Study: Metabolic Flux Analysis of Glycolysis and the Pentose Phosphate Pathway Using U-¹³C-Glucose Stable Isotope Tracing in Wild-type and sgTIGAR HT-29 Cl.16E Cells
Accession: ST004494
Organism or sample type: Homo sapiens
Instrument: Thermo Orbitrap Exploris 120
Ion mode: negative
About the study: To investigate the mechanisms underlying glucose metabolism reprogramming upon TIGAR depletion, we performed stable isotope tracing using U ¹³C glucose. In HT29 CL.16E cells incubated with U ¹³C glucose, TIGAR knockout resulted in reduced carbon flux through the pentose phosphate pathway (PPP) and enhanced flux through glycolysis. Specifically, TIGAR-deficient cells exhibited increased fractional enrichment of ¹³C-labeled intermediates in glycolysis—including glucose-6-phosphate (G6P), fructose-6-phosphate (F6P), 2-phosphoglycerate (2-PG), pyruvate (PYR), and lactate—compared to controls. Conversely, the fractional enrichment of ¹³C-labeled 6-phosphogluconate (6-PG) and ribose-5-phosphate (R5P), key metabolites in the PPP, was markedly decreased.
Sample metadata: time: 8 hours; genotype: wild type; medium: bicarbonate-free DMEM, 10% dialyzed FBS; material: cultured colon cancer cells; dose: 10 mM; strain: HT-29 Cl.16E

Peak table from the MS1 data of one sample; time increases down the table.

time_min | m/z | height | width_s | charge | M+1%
0.34 | 623.0648 | 2.7e5 | 2 | - | -
0.34 | 149.0096 | 2.3e5 | 2 | - | -
0.34 | 425.3061 | 2.1e5 | 2 | - | -
0.35 | 443.2475 | 1.7e6 | 2 | 1 | 22
0.35 | 205.1597 | 1.7e6 | 1 | - | -
0.35 | 567.2858 | 1.1e6 | 2 | 1 | 37
0.35 | 489.2775 | 9.1e5 | 2 | 1 | 35
0.35 | 543.2962 | 7.9e5 | 2 | 1 | 41
0.35 | 555.2857 | 6.0e5 | 1 | 1 | 41
0.35 | 607.0697 | 4.5e5 | 1 | - | -
0.35 | 655.4215 | 2.8e5 | 2 | - | -
0.35 | 661.4391 | 2.4e5 | 1 | - | -
0.35 | 585.3290 | 2.2e5 | 1 | 1 | 58
0.35 | 534.2628 | 2.0e5 | 1 | - | -
0.35 | 202.0787 | 1.6e6 | 1 | - | -
0.35 | 848.5347 | 1.5e6 | 1 | 1 | 60
0.35 | 91.0221 | 4.8e5 | 2 | - | -
0.35 | 242.1762 | 4.3e5 | 2 | 1 | 22
0.35 | 449.1355 | 4.1e5 | 2 | - | -
0.35 | 393.2776 | 3.7e5 | 1 | - | -
0.35 | 201.0253 | 3.6e5 | 10 | - | -
0.35 | 85.9996 | 3.3e5 | 11 | - | -
0.35 | 375.1845 | 2.8e5 | 2 | - | -
0.35 | 299.0265 | 2.4e5 | 2 | - | -
0.35 | 421.2267 | 2.4e5 | 2 | - | -
0.35 | 395.2625 | 2.1e5 | 2 | - | -
0.35 | 98.9491 | 1.9e5 | 10 | - | -
0.35 | 570.2600 | 1.2e6 | 2 | 1 | 29
0.35 | 410.2215 | 1.2e6 | 2 | 1 | 27
0.35 | 874.4451 | 7.1e5 | 1 | 1 | 49
0.35 | 791.4873 | 5.7e5 | 4 | - | -
0.35 | 558.2600 | 5.4e5 | 2 | 1 | 32
0.35 | 412.1921 | 4.9e5 | 2 | - | -
0.35 | 550.2818 | 4.7e5 | 2 | 1 | 42
0.35 | 73.0295 | 4.2e5 | 45 | - | -
0.35 | 865.5019 | 4.1e5 | 3 | 1 | 53
0.35 | 375.2421 | 3.8e5 | 2 | - | -
0.35 | 165.0409 | 3.7e5 | 2 | - | -
0.35 | 457.2264 | 3.3e5 | 2 | - | -
0.35 | 862.4457 | 2.9e5 | 1 | - | -
0.35 | 235.9737 | 2.0e5 | 3 | - | -
0.35 | 656.9473 | 2.0e5 | 2 | - | -
0.35 | 381.2471 | 1.9e5 | 2 | - | -
0.35 | 172.9579 | 1.9e5 | 5 | - | -
0.36 | 250.1449 | 1.5e6 | 2 | 1 | 18
0.36 | 404.1503 | 1.4e6 | 2 | 1 | 33
0.36 | 819.5183 | 1.1e6 | 3 | 1 | 52
0.36 | 116.9286 | 9.8e5 | 2 | - | -
0.36 | 221.1547 | 8.4e5 | 2 | 1 | 25
0.36 | 233.1547 | 8.4e5 | 2 | - | -
0.36 | 437.2404 | 6.4e5 | 2 | 1 | 20
0.36 | 773.5332 | 5.9e5 | 2 | - | -
0.36 | 429.1948 | 5.9e5 | 2 | - | -
0.36 | 413.1970 | 5.8e5 | 2 | - | -
0.36 | 359.1653 | 3.7e5 | 2 | - | -
0.36 | 547.3075 | 3.5e5 | 2 | - | -
0.36 | 302.1652 | 2.9e5 | 1 | - | -
0.36 | 420.1453 | 2.9e5 | 2 | - | -
0.36 | 402.1347 | 2.8e5 | 2 | - | -
0.36 | 367.2310 | 2.8e5 | 1 | - | -
0.36 | 390.2398 | 2.6e5 | 2 | - | -
0.36 | 291.0909 | 2.5e5 | 1 | - | -
0.36 | 431.3014 | 2.5e5 | 1 | - | -
0.36 | 447.0640 | 2.3e5 | 2 | - | -
0.36 | 667.5326 | 2.2e5 | 2 | - | -
0.36 | 210.1580 | 1.9e5 | 2 | - | -
0.36 | 321.2111 | 1.3e6 | 2 | - | -
0.36 | 899.3460 | 6.2e5 | 2 | 1 | 75
0.36 | 297.0471 | 3.7e5 | 4 | - | -
0.36 | 126.9051 | 3.2e5 | 2 | - | -
0.36 | 219.1754 | 2.1e5 | 2 | - | -
0.37 | 911.3462 | 1.0e6 | 2 | 1 | 62
0.37 | 745.5023 | 6.5e5 | 2 | - | -
0.37 | 641.5722 | 4.9e5 | 2 | - | -
0.37 | 475.2619 | 3.5e5 | 2 | - | -
0.37 | 719.2427 | 3.5e5 | 2 | - | -
0.37 | 424.1775 | 3.5e5 | 1 | - | -
0.37 | 307.2643 | 2.5e5 | 2 | - | -
0.37 | 223.1340 | 1.3e6 | 2 | - | -
0.37 | 658.5165 | 1.2e6 | 2 | 1 | 47
0.37 | 363.2517 | 1.2e6 | 2 | 1 | 30
0.37 | 471.0622 | 1.0e6 | 2 | 1 | 35
0.37 | 167.1441 | 9.2e5 | 2 | - | -
0.37 | 350.1254 | 7.1e5 | 2 | - | -
0.37 | 309.2799 | 6.7e5 | 2 | - | -
0.37 | 447.2704 | 4.6e5 | 2 | - | -
0.37 | 297.2799 | 4.4e5 | 3 | - | -
0.37 | 737.2326 | 4.1e5 | 1 | - | -
0.37 | 373.0451 | 3.9e5 | 4 | - | -
0.37 | 368.2418 | 3.8e5 | 3 | - | -
0.37 | 299.3179 | 3.6e5 | 2 | - | -
0.37 | 717.4709 | 3.5e5 | 2 | - | -
0.37 | 378.1567 | 3.4e5 | 2 | - | -
0.37 | 792.4902 | 3.3e5 | 3 | 1 | 72
0.37 | 318.9799 | 3.2e5 | 2 | - | -
0.37 | 765.2633 | 3.1e5 | 2 | - | -
0.37 | 154.0636 | 3.0e5 | 2 | - | -
0.37 | 800.3086 | 2.8e5 | 2 | - | -
0.37 | 368.9766 | 2.7e5 | 2 | - | -
0.37 | 89.0244 | 2.6e5 | 7 | - | -
0.37 | 414.2004 | 2.1e5 | 2 | - | -
0.37 | 427.0533 | 2.0e5 | 2 | - | -
0.37 | 385.3072 | 1.9e5 | 2 | - | -
0.37 | 121.2702 | 1.8e5 | 2 | - | -
0.38 | 239.0597 | 1.6e6 | 4 | - | -
0.38 | 630.4853 | 1.4e6 | 2 | 1 | 47
0.38 | 707.3121 | 1.2e6 | 2 | 1 | 41
0.38 | 613.5413 | 1.2e6 | 2 | 1 | 42
0.38 | 305.2487 | 1.2e6 | 2 | - | -
0.38 | 492.0457 | 8.0e5 | 2 | - | -
0.38 | 224.0279 | 7.4e5 | 5 | - | -
0.38 | 341.2696 | 6.6e5 | 4 | 1 | 34
0.38 | 309.1743 | 5.9e5 | 2 | - | -
0.38 | 112.0517 | 5.4e5 | 47 | - | -
0.38 | 561.4865 | 5.3e5 | 2 | - | -
0.38 | 713.3221 | 5.0e5 | 2 | - | -
0.38 | 751.2476 | 4.9e5 | 2 | - | -
0.38 | 892.6070 | 4.5e5 | 3 | - | -
0.38 | 353.2003 | 4.4e5 | 2 | - | -
0.38 | 852.6108 | 4.3e5 | 2 | - | -
0.38 | 381.2408 | 3.8e5 | 2 | - | -
0.38 | 753.2446 | 3.3e5 | 2 | - | -
0.38 | 295.2642 | 3.0e5 | 3 | - | -
0.38 | 116.0255 | 2.6e5 | 3 | - | -
0.38 | 241.0564 | 1.9e5 | 2 | - | -
0.38 | 289.0871 | 1.4e6 | 2 | 1 | 29
0.38 | 329.2486 | 1.2e6 | 3 | 1 | 27
0.38 | 585.5100 | 1.1e6 | 2 | 1 | 34
0.38 | 866.5913 | 6.7e5 | 4 | 1 | 78
0.38 | 353.2099 | 6.2e5 | 3 | - | -
0.38 | 669.4369 | 5.8e5 | 2 | - | -
0.38 | 685.2903 | 5.7e5 | 2 | - | -
0.38 | 533.4551 | 5.3e5 | 2 | - | -
0.38 | 347.2034 | 5.2e5 | 3 | - | -
0.38 | 850.5961 | 4.5e5 | 3 | - | -
0.38 | 824.5808 | 4.1e5 | 3 | - | -
0.38 | 890.5917 | 3.9e5 | 3 | - | -
0.38 | 819.5511 | 3.6e5 | 7 | - | -
0.38 | 240.0593 | 3.2e5 | 4 | - | -
0.38 | 295.2956 | 3.2e5 | 2 | - | -
0.38 | 158.9391 | 3.1e5 | 3 | - | -
0.38 | 821.5668 | 3.0e5 | 3 | - | -
0.38 | 298.1297 | 2.9e5 | 14 | - | -
0.38 | 472.0562 | 2.9e5 | 2 | - | -
0.38 | 848.5824 | 2.7e5 | 3 | - | -
0.38 | 833.6044 | 2.5e5 | 3 | - | -
0.38 | 739.2299 | 2.2e5 | 2 | - | -
0.39 | 301.2173 | 1.6e6 | 2 | - | -
0.39 | 691.2115 | 1.2e6 | 2 | 1 | 31
0.39 | 157.0240 | 1.2e6 | 1 | - | -
0.39 | 201.0710 | 8.7e5 | 3 | - | -
0.39 | 864.5758 | 6.5e5 | 4 | - | -
0.39 | 269.2799 | 6.4e5 | 3 | - | -
0.39 | 395.2438 | 5.8e5 | 2 | - | -
0.39 | 267.2732 | 5.1e5 | 3 | - | -
0.39 | 828.6143 | 5.0e5 | 5 | - | -
0.39 | 419.2392 | 4.2e5 | 3 | - | -
0.39 | 75.7000 | 3.5e5 | 2 | - | -
0.39 | 445.1867 | 3.1e5 | 4 | - | -
0.39 | 872.5636 | 3.1e5 | 5 | - | -
0.39 | 266.1475 | 3.0e5 | 2 | - | -
0.39 | 298.0722 | 2.9e5 | 3 | - | -
0.39 | 607.0468 | 2.8e5 | 2 | - | -
0.39 | 347.1508 | 2.6e5 | 2 | - | -
0.39 | 300.2050 | 2.5e5 | 3 | - | -
0.39 | 249.1496 | 1.8e6 | 2 | - | -
0.39 | 802.5972 | 1.5e6 | 5 | - | -
0.39 | 267.2329 | 1.3e6 | 3 | - | -
0.39 | 91.0302 | 9.3e5 | 2 | - | -
0.39 | 200.0120 | 8.3e5 | 1 | - | -
0.39 | 847.6171 | 8.3e5 | 5 | 1 | 47
0.39 | 821.5976 | 7.7e5 | 4 | - | -
0.39 | 806.6141 | 7.6e5 | 5 | - | -
0.39 | 840.5762 | 7.5e5 | 5 | - | -
0.39 | 90.0098 | 7.4e5 | 1 | - | -
0.39 | 184.9843 | 7.3e5 | 2 | - | -
0.39 | 830.6256 | 6.9e5 | 5 | - | -
0.39 | 838.5605 | 6.5e5 | 2 | 1 | 54
0.39 | 271.2866 | 6.1e5 | 2 | - | -
0.39 | 832.6317 | 6.1e5 | 5 | - | -
0.39 | 800.5831 | 5.2e5 | 4 | - | -
0.39 | 775.5704 | 5.2e5 | 6 | - | -
0.39 | 340.2104 | 4.9e5 | 3 | - | -
0.39 | 268.2363 | 4.4e5 | 3 | - | -
0.39 | 335.1105 | 4.0e5 | 2 | - | -
0.39 | 809.6244 | 4.0e5 | 4 | - | -
0.39 | 831.5954 | 4.0e5 | 4 | 1 | 55
0.39 | 834.6402 | 3.9e5 | 2 | - | -
0.39 | 868.6061 | 3.6e5 | 3 | - | -
0.39 | 166.0509 | 3.2e5 | 1 | - | -
0.39 | 778.5582 | 2.4e5 | 5 | - | -
0.39 | 876.6113 | 2.4e5 | 2 | - | -
0.39 | 853.6130 | 2.0e5 | 2 | - | -
0.40 | 792.5648 | 1.1e6 | 5 | - | -
0.40 | 814.5608 | 9.6e5 | 4 | - | -
0.40 | 158.0611 | 7.7e5 | 1 | - | -
0.40 | 799.5607 | 6.4e5 | 4 | - | -
0.40 | 277.1445 | 5.3e5 | 4 | - | -
0.40 | 843.5940 | 5.1e5 | 4 | - | -
0.40 | 835.6427 | 4.8e5 | 5 | - | -
0.40 | 793.5359 | 4.0e5 | 7 | - | -
0.40 | 898.5789 | 3.9e5 | 4 | - | -
0.40 | 827.5929 | 3.1e5 | 4 | - | -
0.40 | 335.2206 | 2.8e5 | 2 | - | -
0.40 | 851.5999 | 2.7e5 | 4 | - | -
0.40 | 128.0354 | 2.5e5 | 12 | - | -
0.40 | 847.5818 | 2.5e5 | 4 | - | -
0.40 | 820.5543 | 2.3e5 | 4 | - | -
0.40 | 323.2205 | 2.2e5 | 2 | - | -
0.40 | 357.1496 | 8.5e5 | 4 | - | -
0.40 | 299.2016 | 7.9e5 | 3 | - | -
0.40 | 807.6166 | 7.4e5 | 5 | - | -
0.40 | 794.5739 | 7.2e5 | 5 | - | -
0.40 | 865.5791 | 4.4e5 | 4 | - | -
0.40 | 422.3275 | 4.4e5 | 2 | - | -
0.40 | 277.2173 | 3.8e5 | 4 | - | -
0.40 | 87.8405 | 3.7e5 | 2 | - | -
0.40 | 829.6187 | 3.7e5 | 4 | - | -
0.40 | 85.0043 | 3.3e5 | 6 | - | -
0.40 | 321.2201 | 3.1e5 | 2 | - | -
0.40 | 267.2643 | 2.1e5 | 4 | - | -
0.40 | 792.5338 | 2.1e5 | 4 | - | -
0.40 | 748.5279 | 1.2e6 | 4 | 1 | 43
0.40 | 803.6012 | 1.2e6 | 5 | - | -
0.40 | 165.0409 | 1.0e6 | 1 | - | -
0.40 | 805.6102 | 8.4e5 | 5 | - | -
0.40 | 830.5922 | 6.6e5 | 5 | - | -
0.40 | 152.0353 | 5.8e5 | 1 | - | -
0.40 | 831.6284 | 5.7e5 | 5 | - | -
0.40 | 302.2206 | 4.3e5 | 3 | - | -
0.40 | 841.5782 | 4.1e5 | 4 | - | -
0.40 | 149.0608 | 4.0e5 | 5 | - | -
0.40 | 239.2419 | 3.9e5 | 2 | - | -
0.40 | 653.2652 | 3.4e5 | 2 | - | -
0.40 | 238.0721 | 3.1e5 | 2 | - | -
0.40 | 849.6239 | 2.6e5 | 1 | - | -
0.40 | 85.0295 | 2.4e5 | 2 | - | -
0.40 | 250.1529 | 2.3e5 | 2 | - | -
0.40 | 193.0870 | 2.0e5 | 2 | - | -
0.41 | 356.2628 | 1.6e6 | 3 | 1 | 28
0.41 | 776.5807 | 1.5e6 | 5 | 1 | 55
0.41 | 842.5918 | 9.7e5 | 5 | - | -
0.41 | 776.5446 | 8.4e5 | 4 | 1 | 45
0.41 | 802.5601 | 7.7e5 | 5 | 1 | 58
0.41 | 309.2047 | 7.6e5 | 2 | - | -
0.41 | 804.5768 | 7.0e5 | 6 | 1 | 65
0.41 | 833.6353 | 5.3e5 | 5 | - | -
0.41 | 774.5435 | 4.7e5 | 5 | 1 | 55
0.41 | 772.5293 | 4.6e5 | 4 | - | -
0.41 | 773.5456 | 4.2e5 | 4 | - | -
0.41 | 90.7312 | 4.2e5 | 3 | - | -
0.41 | 815.5639 | 3.8e5 | 5 | - | -
0.41 | 812.5447 | 3.5e5 | 4 | - | -
0.41 | 237.2352 | 3.1e5 | 2 | - | -
0.41 | 822.6016 | 3.0e5 | 3 | - | -
0.41 | 800.5627 | 2.9e5 | 2 | - | -
0.41 | 836.6459 | 2.7e5 | 2 | - | -
0.41 | 779.5565 | 2.3e5 | 5 | - | -
0.41 | 893.6096 | 1.9e5 | 3 | - | -
0.41 | 720.4976 | 1.9e6 | 4 | 1 | 41
0.41 | 793.5706 | 1.5e6 | 5 | - | -
0.41 | 722.5136 | 1.2e6 | 4 | 1 | 41
0.41 | 804.6105 | 9.6e5 | 5 | - | -
0.41 | 762.5078 | 6.8e5 | 4 | - | -
0.41 | 766.5414 | 5.5e5 | 5 | 1 | 38
0.41 | 748.5503 | 4.8e5 | 4 | 1 | 45
0.41 | 299.0265 | 4.3e5 | 2 | - | -
0.41 | 87.8406 | 4.1e5 | 2 | - | -
0.41 | 801.5928 | 3.9e5 | 2 | - | -
0.41 | 795.5766 | 3.4e5 | 5 | 1 | 51
0.41 | 808.6211 | 3.3e5 | 5 | - | -
0.41 | 716.5230 | 3.0e5 | 4 | - | -
0.41 | 722.5337 | 2.4e5 | 3 | - | -
0.41 | 87.9520 | 2.3e5 | 2 | - | -
0.41 | 721.5211 | 2.2e5 | 2 | - | -
0.41 | 251.2017 | 2.1e5 | 3 | - | -
0.41 | 319.2279 | 2.0e5 | 2 | - | -
0.41 | 87.6166 | 1.9e5 | 4 | - | -
0.42 | 354.2472 | 1.4e6 | 3 | 1 | 27
0.42 | 213.1860 | 1.3e6 | 2 | 1 | 20
0.42 | 225.1860 | 9.2e5 | 3 | - | -
0.42 | 774.5665 | 6.9e5 | 5 | - | -
0.42 | 742.5389 | 5.0e5 | 5 | 1 | 50
0.42 | 779.5881 | 3.8e5 | 3 | - | -
0.42 | 358.1530 | 3.3e5 | 3 | - | -
0.42 | 737.5163 | 2.8e5 | 4 | - | -
0.42 | 641.0907 | 2.6e5 | 95 | - | -
0.42 | 226.1894 | 2.6e5 | 1 | - | -
0.42 | 358.2422 | 2.4e5 | 4 | - | -
0.42 | 700.5285 | 2.1e5 | 3 | - | -
0.42 | 195.1390 | 1.8e6 | 1 | 1 | 13
0.42 | 299.2592 | 1.3e6 | 3 | 1 | 23
0.42 | 217.9765 | 5.9e5 | 1 | - | -
0.42 | 295.2280 | 3.0e5 | 3 | - | -
0.42 | 738.5077 | 2.5e5 | 2 | - | -
0.42 | 239.2017 | 2.4e5 | 3 | - | -
0.42 | 773.5664 | 2.1e5 | 4 | - | -
0.43 | 135.0452 | 1.6e6 | 1 | - | -
0.43 | 239.1289 | 1.2e6 | 2 | - | -
0.43 | 151.0401 | 7.7e5 | 2 | - | -
0.43 | 144.0455 | 5.7e5 | 1 | - | -
0.43 | 248.9733 | 4.4e5 | 3 | - | -
0.43 | 349.1445 | 3.5e5 | 5 | - | -
0.43 | 763.5112 | 3.3e5 | 3 | - | -
0.43 | 736.4926 | 3.3e5 | 3 | - | -
0.43 | 688.4928 | 2.5e5 | 5 | 1 | 54
0.43 | 130.0874 | 2.3e5 | 90 | - | -
0.43 | 388.2527 | 1.9e5 | 3 | - | -
0.43 | 106.0411 | 1.9e5 | 1 | - | -
0.43 | 168.9894 | 1.4e6 | 6 | - | -
0.43 | 714.5080 | 8.3e5 | 4 | 1 | 45
0.43 | 736.5134 | 6.5e5 | 5 | - | -
0.43 | 207.1391 | 3.6e5 | 4 | - | -
0.43 | 413.2092 | 3.0e5 | 4 | - | -
0.43 | 273.1708 | 2.9e5 | 2 | - | -
0.43 | 255.1967 | 2.7e5 | 4 | - | -
0.43 | 740.5241 | 2.7e5 | 4 | 1 | 35
0.43 | 154.9474 | 2.3e5 | 17 | - | -
0.43 | 277.1810 | 2.1e5 | 2 | - | -
0.43 | 136.0166 | 1.9e5 | 1 | - | -
0.43 | 672.4976 | 1.9e5 | 4 | - | -
0.44 | 224.0565 | 4.4e5 | 1 | - | -
0.44 | 314.2160 | 4.3e5 | 4 | - | -
0.44 | 281.1735 | 2.3e5 | 2 | - | -
0.44 | 350.2159 | 2.1e5 | 2 | - | -
0.44 | 138.0197 | 1.8e6 | 1 | - | -
0.44 | 121.0295 | 1.4e6 | 1 | - | -
0.44 | 197.1547 | 5.7e5 | 5 | - | -
0.44 | 94.0047 | 4.5e5 | 1 | - | -
0.44 | 311.2229 | 4.4e5 | 4 | - | -
0.44 | 410.2346 | 2.3e5 | 2 | - | -
0.44 | 285.2436 | 3.4e5 | 4 | - | -
0.44 | 686.4766 | 2.9e5 | 4 | - | -
0.44 | 225.0720 | 2.8e5 | 1 | - | -
0.44 | 537.3645 | 2.7e5 | 4 | 1 | 33
0.45 | 271.2279 | 1.6e6 | 3 | 1 | 19
0.45 | 185.1547 | 1.3e6 | 2 | 1 | 13
0.45 | 151.0764 | 1.9e5 | 1 | - | -
0.45 | 241.1810 | 2.5e5 | 3 | - | -
0.46 | 277.1445 | 7.2e5 | 2 | 1 | 18
0.46 | 230.9969 | 5.8e5 | 1 | - | -
0.46 | 249.1496 | 4.5e5 | 2 | - | -
0.46 | 183.1390 | 2.7e5 | 4 | - | -
0.46 | 84.9907 | 2.6e5 | 1 | - | -
0.47 | 353.0489 | 1.9e6 | 2 | 1 | 21
0.47 | 183.0047 | 1.1e6 | 1 | 1 | 7
0.47 | 273.1272 | 1.1e6 | 5 | 2 | 29
0.48 | 241.0731 | 1.9e6 | 2 | 1 | 11
0.48 | 761.5819 | 8.4e5 | 6 | 1 | 53
0.48 | 313.2385 | 2.8e5 | 6 | 1 | 22
0.48 | 733.5505 | 2.7e5 | 6 | 1 | 60
0.48 | 93.0094 | 1.3e6 | 1 | - | -
0.48 | 162.9824 | 1.1e6 | 1 | - | -
0.48 | 608.3570 | 9.8e5 | 5 | 1 | 37
0.48 | 582.3421 | 2.8e5 | 5 | 1 | 42
0.48 | 253.1234 | 2.8e5 | 2 | 1 | 24
0.48 | 251.1653 | 2.1e5 | 2 | - | -
0.49 | 760.5692 | 2.7e5 | 5 | - | -
0.49 | 283.1915 | 1.9e5 | 4 | - | -
0.49 | 168.9894 | 1.2e6 | 9 | - | -
0.49 | 236.1054 | 1.1e6 | 2 | 1 | 18
0.49 | 295.1340 | 4.3e5 | 3 | 1 | 20
0.49 | 135.0452 | 4.2e5 | 2 | - | -
0.49 | 227.1653 | 1.9e5 | 4 | - | -
0.49 | 221.1547 | 7.3e5 | 2 | 1 | 13
0.49 | 169.1234 | 3.4e5 | 2 | - | -
0.49 | 469.3646 | 1.9e5 | 5 | - | -
0.50 | 759.5659 | 5.5e5 | 6 | - | -
0.50 | 225.0076 | 3.6e5 | 2 | - | -
0.50 | 98.9490 | 2.4e5 | 1 | - | -
0.50 | 309.1704 | 2.4e5 | 4 | 1 | 22
0.50 | 258.0078 | 2.2e5 | 2 | - | -
0.50 | 239.1264 | 8.2e5 | 2 | 1 | 12
0.50 | 580.3258 | 6.8e5 | 5 | 1 | 33
0.51 | 414.2133 | 5.5e5 | 3 | 1 | 24
0.51 | 315.2541 | 2.0e5 | 5 | - | -
0.51 | 213.1496 | 3.6e5 | 4 | - | -
0.52 | 141.0170 | 1.8e6 | 3 | - | -
0.52 | 554.2895 | 4.9e5 | 4 | 1 | 28
0.52 | 172.0404 | 3.4e5 | 1 | - | -
0.52 | 555.2823 | 1.9e5 | 5 | - | -
0.52 | 72.9931 | 1.9e5 | 4 | - | -
0.53 | 269.1395 | 7.9e5 | 3 | 1 | 14
0.53 | 203.0020 | 2.8e5 | 2 | - | -
0.53 | 530.2896 | 2.3e5 | 4 | - | -
0.54 | 552.2733 | 1.3e6 | 4 | 1 | 32
0.54 | 289.1657 | 3.3e5 | 2 | - | -
0.54 | 270.2075 | 2.7e5 | 2 | - | -
0.54 | 504.2734 | 2.6e5 | 3 | - | -
0.54 | 226.0180 | 2.5e5 | 1 | - | -
0.54 | 225.1107 | 2.2e5 | 1 | - | -
0.54 | 273.1343 | 2.2e5 | 2 | - | -
0.54 | 285.2071 | 2.1e5 | 3 | - | -
0.54 | 153.8686 | 1.9e5 | 7 | - | -
0.54 | 528.2733 | 1.9e6 | 4 | 1 | 30
0.54 | 223.0284 | 1.7e6 | 8 | - | -
0.54 | 506.2889 | 1.3e6 | 4 | 1 | 27
0.54 | 329.2334 | 1.3e6 | 2 | 1 | 19
0.54 | 129.0558 | 1.1e6 | 1 | - | -
0.54 | 786.5294 | 1.0e6 | 2 | 1 | 50
